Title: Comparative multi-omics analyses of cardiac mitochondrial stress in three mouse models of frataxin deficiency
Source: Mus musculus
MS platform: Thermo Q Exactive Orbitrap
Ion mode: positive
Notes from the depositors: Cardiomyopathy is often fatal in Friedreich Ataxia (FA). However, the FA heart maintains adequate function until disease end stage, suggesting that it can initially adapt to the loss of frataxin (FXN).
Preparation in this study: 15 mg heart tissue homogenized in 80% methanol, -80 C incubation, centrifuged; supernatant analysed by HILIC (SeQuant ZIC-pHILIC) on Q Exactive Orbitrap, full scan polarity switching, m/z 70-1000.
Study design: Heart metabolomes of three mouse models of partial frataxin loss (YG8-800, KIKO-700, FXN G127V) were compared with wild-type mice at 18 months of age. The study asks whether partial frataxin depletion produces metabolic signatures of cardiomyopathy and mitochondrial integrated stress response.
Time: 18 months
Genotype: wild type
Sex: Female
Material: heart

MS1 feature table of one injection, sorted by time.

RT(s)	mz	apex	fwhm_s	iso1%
813	300.984	3.3e4	15	-
813	170.118	3.2e4	10	-
813	185.022	3.2e4	36	-
815	185.129	1.4e5	18	-
815	291.702	1.1e5	69	-
815	214.647	7.8e4	19	-
815	525.030	7.3e4	24	-
816	426.992	5.4e4	17	-
816	318.059	5.3e4	23	-
816	627.949	4.6e4	18	-
816	256.101	3.6e4	22	-
816	320.109	3.3e4	9	-
817	529.988	2.0e5	18	-
817	571.000	1.2e5	31	-
817	191.128	4.2e4	351	-
817	297.917	3.8e4	17	-
819	209.129	6.3e4	29	-
819	370.053	3.3e4	13	-
819	259.961	3.3e4	17	-
819	586.977	3.1e4	12	-
820	252.993	5.9e4	13	-
820	362.063	5.8e4	18	-
820	262.907	5.4e4	15	-
820	290.098	3.8e4	18	-
821	340.081	3.2e5	19	11
821	288.048	7.5e4	27	-
822	263.087	1.4e5	13	-
822	189.150	6.9e4	18	-
822	308.280	3.4e4	242	-
824	176.038	6.2e4	13	-
824	193.097	3.7e4	143	-
824	228.171	3.5e4	23	-
826	189.153	9.6e4	14	-
826	190.157	8.2e4	18	-
826	274.014	3.9e4	15	-
826	299.191	3.8e4	17	-
827	158.165	2.9e5	23	10
827	175.087	4.3e4	99	-
827	309.166	4.0e4	36	-
827	310.223	3.3e4	292	-
